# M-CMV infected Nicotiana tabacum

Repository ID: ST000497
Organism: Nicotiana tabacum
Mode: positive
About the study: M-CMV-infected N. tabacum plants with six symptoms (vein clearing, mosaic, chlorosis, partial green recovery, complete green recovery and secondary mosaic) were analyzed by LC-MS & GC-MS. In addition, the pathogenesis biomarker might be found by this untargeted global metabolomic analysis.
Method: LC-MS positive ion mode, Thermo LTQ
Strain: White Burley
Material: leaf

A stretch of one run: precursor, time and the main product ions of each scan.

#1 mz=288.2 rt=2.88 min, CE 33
(97.0 1),(160.9 8),(163.1 1),(171.0 2),(180.0 7),(199.1 2),(217.1 9),(235.0 17),(252.2 14),(253.0 79)
(269.2 2),(270.2 11),(270.9 100)

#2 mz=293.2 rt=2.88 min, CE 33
(126.9 9),(136.0 20),(144.1 41),(163.1 8),(185.1 11),(193.1 8),(209.2 14),(231.0 24),(238.8 43),(242.3 8)
(247.2 10),(248.3 9),(249.2 36),(256.2 11),(257.1 12),(260.1 16),(261.1 22),(262.2 11),(267.1 13),(274.2 82)
(275.1 100),(276.2 27)

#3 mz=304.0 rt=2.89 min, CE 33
(111.1 2),(199.1 29),(271.2 1),(272.0 2),(285.4 5),(286.4 38),(287.1 100)

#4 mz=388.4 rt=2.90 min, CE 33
(240.2 1),(371.4 100)

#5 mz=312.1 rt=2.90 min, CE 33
(145.0 2),(162.9 9),(259.1 2),(293.5 2),(295.0 100)

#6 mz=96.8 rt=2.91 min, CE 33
(66.9 1),(79.1 1),(94.9 1),(96.8 100)

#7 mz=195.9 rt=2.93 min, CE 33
(163.2 18),(163.9 100),(177.0 5),(178.0 5),(179.0 3),(181.7 5)

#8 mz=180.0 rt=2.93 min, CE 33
(123.0 1),(132.0 12),(133.0 50),(134.0 33),(135.0 6),(137.0 2),(145.1 2),(146.9 4),(148.0 4),(150.5 1)
(151.2 5),(152.2 4),(160.1 2),(161.1 13),(162.2 18),(163.0 100),(165.9 2),(180.2 3)

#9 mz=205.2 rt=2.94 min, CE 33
(94.9 1),(135.0 1),(149.0 11),(159.1 2),(169.0 9),(170.1 23),(172.0 1),(173.0 1),(174.2 2),(177.0 1)
(186.1 40),(187.0 100),(188.0 8)

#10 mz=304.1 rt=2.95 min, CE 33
(111.1 3),(199.1 27),(271.1 1),(275.5 1),(285.4 5),(286.4 45),(287.0 100),(294.9 1)

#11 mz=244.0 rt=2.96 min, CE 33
(198.0 100),(199.0 3),(226.8 11)

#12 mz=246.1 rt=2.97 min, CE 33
(198.1 2),(199.1 10),(200.1 100),(201.1 6),(227.9 2),(228.9 10)

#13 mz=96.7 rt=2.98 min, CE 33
(79.1 1),(97.0 100)

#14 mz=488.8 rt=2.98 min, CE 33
(197.9 19),(199.0 3),(200.1 12),(226.9 1),(244.0 100),(244.9 16),(246.0 68)

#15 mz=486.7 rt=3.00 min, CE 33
(163.1 2),(198.1 21),(227.1 2),(244.0 100),(246.0 4),(311.2 13),(313.2 4),(325.4 3),(353.2 1),(361.2 2)
(392.0 1),(440.2 3),(441.2 2),(453.3 1),(454.2 1),(467.3 3),(468.2 4),(469.4 6),(470.7 2),(471.8 2)
(476.8 3),(477.8 2)

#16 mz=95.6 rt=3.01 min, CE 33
(94.8 89),(95.9 100)

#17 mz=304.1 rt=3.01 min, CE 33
(111.0 2),(199.0 25),(267.2 2),(269.1 1),(272.1 2),(285.3 6),(286.4 34),(287.0 100)

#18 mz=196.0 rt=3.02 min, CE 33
(150.0 7),(163.1 6),(163.9 58),(178.0 100),(179.0 2),(181.4 2),(182.0 1)

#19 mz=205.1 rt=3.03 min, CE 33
(109.1 1),(121.0 2),(132.0 2),(149.0 9),(159.1 2),(162.1 2),(163.0 1),(168.4 2),(169.1 13),(170.0 21)
(172.0 2),(172.9 1),(174.0 3),(177.1 2),(186.1 63),(187.1 100),(188.1 7)

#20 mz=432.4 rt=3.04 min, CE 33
(198.0 3),(216.1 4),(234.1 30),(252.1 27),(269.4 6),(270.2 20),(396.2 2),(415.3 100)

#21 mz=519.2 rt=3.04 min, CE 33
(172.0 1),(204.1 27),(281.2 3),(298.9 2),(329.2 6),(339.3 1),(343.3 1),(357.3 100),(437.6 1),(483.3 1)
(487.3 7),(501.4 2),(503.1 3)

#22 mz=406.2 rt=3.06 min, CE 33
(133.0 2),(151.0 5),(167.1 5),(173.1 3),(191.2 3),(209.1 100),(227.1 36),(244.1 3),(245.1 3),(343.4 3)
(344.4 2),(371.2 1),(373.2 1),(374.2 94),(375.3 17),(387.4 1),(388.5 4),(389.1 4)

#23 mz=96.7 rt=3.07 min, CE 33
(68.9 1),(96.9 100)

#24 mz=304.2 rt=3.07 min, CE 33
(111.1 2),(199.1 18),(271.2 1),(285.5 4),(286.8 100)

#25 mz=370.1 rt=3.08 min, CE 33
(159.2 4),(177.0 16),(317.3 1),(327.5 2),(335.1 100),(351.9 5),(353.0 43)

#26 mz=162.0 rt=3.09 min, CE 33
(80.0 2),(84.0 9),(86.9 1),(94.0 3),(105.9 54),(107.0 2),(120.1 10),(129.0 6),(130.0 12),(132.0 100)
(133.0 1),(142.8 2),(144.0 8),(144.9 53)

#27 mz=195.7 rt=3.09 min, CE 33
(163.1 17),(164.0 100),(166.9 1),(177.0 6),(178.0 5),(179.0 3),(181.2 2),(181.9 5)

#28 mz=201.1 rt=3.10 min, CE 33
(71.8 2),(154.0 5),(169.0 3),(182.2 1),(183.2 9),(184.3 100)

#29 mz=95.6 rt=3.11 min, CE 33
(94.9 78),(95.9 100)

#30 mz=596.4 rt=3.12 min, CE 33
(358.3 1),(520.4 6),(546.6 2),(564.5 100),(578.5 11)

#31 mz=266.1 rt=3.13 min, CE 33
(231.1 100),(248.3 2),(249.1 2)

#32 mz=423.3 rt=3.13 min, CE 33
(189.1 1),(261.0 100),(262.0 12)

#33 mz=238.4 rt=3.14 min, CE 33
(79.0 1),(80.9 1),(95.9 35),(96.9 3),(108.1 4),(108.9 2),(109.9 37),(111.0 2),(122.1 2),(147.1 1)
(159.2 1),(174.1 1),(175.3 2),(185.2 1),(192.1 5),(193.2 1),(202.2 5),(203.3 4),(220.2 100),(221.2 15)

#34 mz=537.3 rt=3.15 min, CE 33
(281.2 4),(299.0 1),(301.2 3),(343.2 27),(357.1 20),(375.2 44),(487.1 2),(503.2 3),(504.3 2),(505.3 3)
(519.2 100),(520.2 2)

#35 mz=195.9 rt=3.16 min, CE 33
(148.9 3),(163.2 19),(163.9 100),(177.2 5),(178.1 4),(179.0 3),(181.7 5)

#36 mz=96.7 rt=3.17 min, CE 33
(95.8 86),(96.9 100)

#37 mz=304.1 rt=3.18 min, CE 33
(111.0 3),(172.0 1),(199.1 24),(269.1 1),(272.0 2),(276.0 1),(285.2 3),(286.3 16),(286.9 100)

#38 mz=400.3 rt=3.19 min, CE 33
(126.8 3),(132.9 2),(145.0 9),(162.9 19),(185.1 1),(216.9 6),(220.8 3),(223.0 1),(238.2 4),(240.6 2)
(241.2 4),(250.4 11),(251.1 42),(258.9 42),(268.0 3),(277.1 13),(295.0 100),(346.0 1),(346.9 4),(381.3 1)
(382.1 2),(382.9 12)

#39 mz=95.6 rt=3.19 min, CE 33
(66.9 100)

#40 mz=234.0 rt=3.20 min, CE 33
(217.1 100)

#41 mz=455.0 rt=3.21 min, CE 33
(239.2 100)

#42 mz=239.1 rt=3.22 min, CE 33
(105.1 9),(110.8 8),(133.1 22),(155.2 11),(179.2 22),(183.0 12),(187.3 21),(188.2 9),(192.2 23),(194.2 7)
(196.2 18),(197.1 35),(202.4 12),(203.1 14),(206.0 14),(209.0 8),(212.1 14),(213.1 7),(220.4 22),(221.1 100)
(222.0 28),(223.0 8)

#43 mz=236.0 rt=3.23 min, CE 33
(217.5 8),(218.1 100),(219.1 14)

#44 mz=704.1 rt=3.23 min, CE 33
(492.4 4),(524.3 54),(525.5 2),(527.5 7),(542.2 22),(654.4 6),(685.6 10),(686.2 100)

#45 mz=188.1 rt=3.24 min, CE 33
(170.0 100)

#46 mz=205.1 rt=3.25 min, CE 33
(109.1 1),(149.0 8),(152.1 1),(159.1 2),(168.4 1),(169.2 12),(170.0 27),(172.0 1),(173.0 1),(174.0 2)
(186.0 46),(187.1 100),(188.0 8)

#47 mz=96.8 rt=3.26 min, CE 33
(95.9 79),(97.0 100)

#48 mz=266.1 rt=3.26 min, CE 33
(231.1 100)

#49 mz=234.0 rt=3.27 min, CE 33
(217.2 100)

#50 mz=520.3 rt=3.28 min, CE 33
(177.1 1),(221.0 1),(241.2 2),(264.9 2),(281.2 3),(298.6 1),(301.2 8),(302.3 1),(309.2 1),(397.1 1)
(415.5 2),(459.4 2),(485.4 1),(503.3 100),(504.2 1)

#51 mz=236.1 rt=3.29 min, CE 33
(159.0 100),(218.7 11)

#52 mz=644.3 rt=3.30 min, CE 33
(267.3 2),(285.3 36),(393.4 2),(411.4 2),(429.3 100),(447.2 22),(465.0 1),(573.4 2),(591.5 42),(608.0 2)
(609.2 25),(626.6 1)

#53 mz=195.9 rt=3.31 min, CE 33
(149.1 1),(163.1 18),(163.9 100),(177.1 5),(178.0 3),(179.0 2),(181.6 6)

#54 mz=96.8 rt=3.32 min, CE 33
(68.9 1),(97.0 100)

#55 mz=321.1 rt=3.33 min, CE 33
(164.1 2),(182.0 100),(301.7 2),(302.9 27)

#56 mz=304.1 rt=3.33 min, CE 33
(111.0 1),(199.1 21),(257.2 1),(269.0 3),(272.1 1),(285.3 12),(286.1 22),(286.9 100)

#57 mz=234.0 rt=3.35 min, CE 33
(215.3 2),(217.1 100)

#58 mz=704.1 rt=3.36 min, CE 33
(492.4 3),(524.4 40),(541.8 4),(542.5 6),(622.5 1),(654.5 5),(684.7 2),(686.3 100)

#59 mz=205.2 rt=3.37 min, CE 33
(109.1 1),(148.9 10),(159.1 2),(168.8 9),(169.9 31),(172.1 1),(173.0 1),(174.1 2),(186.1 48),(187.1 100)
(187.9 7)

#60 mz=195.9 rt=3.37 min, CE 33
(162.9 13),(163.9 100),(167.0 2),(177.1 5),(178.1 3),(179.0 2),(181.6 6)

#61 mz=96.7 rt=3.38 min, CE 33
(96.0 100),(96.9 96)

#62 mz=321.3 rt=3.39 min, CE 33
(164.1 3),(182.0 100),(302.5 5),(303.2 9)

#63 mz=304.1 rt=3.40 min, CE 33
(110.9 2),(199.1 19),(257.3 1),(271.2 1),(285.5 4),(286.8 100)
